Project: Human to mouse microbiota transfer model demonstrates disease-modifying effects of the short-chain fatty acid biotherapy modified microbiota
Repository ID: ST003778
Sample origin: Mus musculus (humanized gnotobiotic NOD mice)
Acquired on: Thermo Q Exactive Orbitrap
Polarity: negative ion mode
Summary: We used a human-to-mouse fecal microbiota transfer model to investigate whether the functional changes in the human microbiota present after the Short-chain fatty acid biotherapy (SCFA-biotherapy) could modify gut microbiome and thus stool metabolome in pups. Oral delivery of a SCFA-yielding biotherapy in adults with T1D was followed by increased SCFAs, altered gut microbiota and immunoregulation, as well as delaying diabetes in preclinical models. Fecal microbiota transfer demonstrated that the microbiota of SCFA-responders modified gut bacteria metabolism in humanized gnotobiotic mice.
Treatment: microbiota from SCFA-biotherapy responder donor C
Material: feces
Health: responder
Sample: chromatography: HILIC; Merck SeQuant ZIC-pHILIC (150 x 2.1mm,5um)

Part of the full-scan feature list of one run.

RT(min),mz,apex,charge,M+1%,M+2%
15.44,214.070,2.7e5,-,-,-
15.46,274.104,1.4e6,-,-,-
15.46,166.014,1.1e6,-,-,-
15.46,304.069,5.6e5,-,-,-
15.46,319.097,5.6e5,-,-,-
15.46,466.123,3.6e5,-,-,-
15.46,413.130,3.0e5,-,-,-
15.47,356.098,8.2e5,-,-,-
15.47,199.025,7.8e5,-,-,-
15.47,271.004,5.8e5,-,-,-
15.47,125.006,5.4e5,-,-,-
15.47,507.149,4.0e5,1,26,-
15.47,179.974,2.9e5,-,-,-
15.49,244.046,1.8e6,1,10,-
15.49,249.022,1.6e6,-,-,-
15.49,339.063,1.0e6,-,-,-
15.49,207.989,5.9e5,-,-,-
15.49,576.342,4.6e5,-,-,-
15.49,197.975,3.9e5,-,-,-
15.49,382.136,3.9e5,-,-,-
15.49,252.004,3.0e5,-,-,-
15.49,361.044,2.7e5,-,-,-
15.50,236.030,9.4e5,-,-,-
15.50,258.038,7.9e5,-,-,-
15.50,343.994,5.7e5,-,-,-
15.50,122.025,3.9e5,-,-,-
15.50,305.106,2.9e5,-,-,-
15.52,124.004,1.3e6,-,-,-
15.52,148.033,1.1e6,-,-,-
15.52,164.000,1.0e6,-,-,-
15.52,206.997,7.4e5,-,-,-
15.52,123.990,5.2e5,-,-,-
15.52,203.103,5.1e5,-,-,-
15.52,256.048,3.5e5,-,-,-
15.52,335.104,3.5e5,-,-,-
15.52,187.025,3.3e5,-,-,-
15.52,149.986,3.1e5,-,-,-
15.52,237.007,3.0e5,-,-,-
15.52,410.132,2.9e5,-,-,-
15.52,330.143,2.8e5,-,-,-
15.53,275.124,9.7e5,1,15,-
15.53,420.134,7.2e5,-,-,-
15.53,293.045,3.5e5,-,-,-
15.53,434.214,3.3e5,-,-,-
15.55,337.094,5.9e5,-,-,-
15.55,494.284,3.7e5,-,-,-
15.55,351.038,3.7e5,-,-,-
15.55,219.175,2.7e5,-,-,-
15.56,402.103,1.3e6,1,21,-
15.56,210.007,2.9e5,-,-,-
15.56,302.135,2.8e5,-,-,-
15.56,302.054,2.7e5,-,-,-
15.58,281.125,1.2e6,1,17,9
15.58,459.140,7.4e5,-,-,-
15.58,270.121,7.1e5,-,-,-
15.58,450.199,4.3e5,-,-,-
15.58,306.082,3.0e5,-,-,-
15.59,212.056,4.6e5,-,-,-
15.59,357.104,3.9e5,-,-,-
15.61,193.035,4.3e5,-,-,-
15.61,557.187,4.0e5,-,-,-
15.61,336.149,3.6e5,-,-,-
15.62,259.082,8.5e5,-,-,-
15.62,178.072,2.9e5,-,-,-
15.64,272.077,8.6e5,-,-,-
15.64,203.067,4.9e5,-,-,-
15.64,338.089,4.5e5,-,-,-
15.64,264.051,4.5e5,-,-,-
15.64,117.033,4.3e5,-,-,-
15.64,117.028,3.4e5,-,-,-
15.65,257.125,2.9e6,1,13,-
15.65,493.281,1.1e6,-,-,-
15.65,273.145,9.7e5,-,-,-
15.65,308.098,9.1e5,1,17,-
15.65,366.049,7.6e5,-,-,-
15.65,480.182,5.6e5,1,25,-
15.65,148.061,3.8e5,-,-,-
15.65,343.084,2.8e5,-,-,-
15.65,449.119,2.6e5,-,-,-
15.67,195.041,2.7e6,1,9,-
15.67,432.173,7.2e5,-,-,-
15.67,99.009,4.0e5,-,-,-
15.67,266.088,2.5e5,-,-,-
15.69,335.146,2.2e6,-,-,-
15.69,251.056,7.0e5,1,16,61
15.69,260.023,4.9e5,-,-,-
15.69,393.103,3.5e5,-,-,-
15.70,167.035,1.7e6,1,11,-
15.70,260.041,1.5e6,1,12,-
15.70,443.177,9.9e5,1,28,-
15.70,222.077,4.7e5,-,-,-
15.70,322.114,4.4e5,-,-,-
15.70,349.082,2.9e5,-,-,-
15.70,329.147,2.8e5,-,-,-
15.70,117.004,2.5e5,-,-,-
15.72,358.161,1.2e6,-,-,-
15.72,129.019,9.9e5,-,-,-
15.72,470.148,2.7e5,-,-,-
15.73,132.066,1.8e6,1,6,-
15.73,346.055,9.5e5,-,-,-
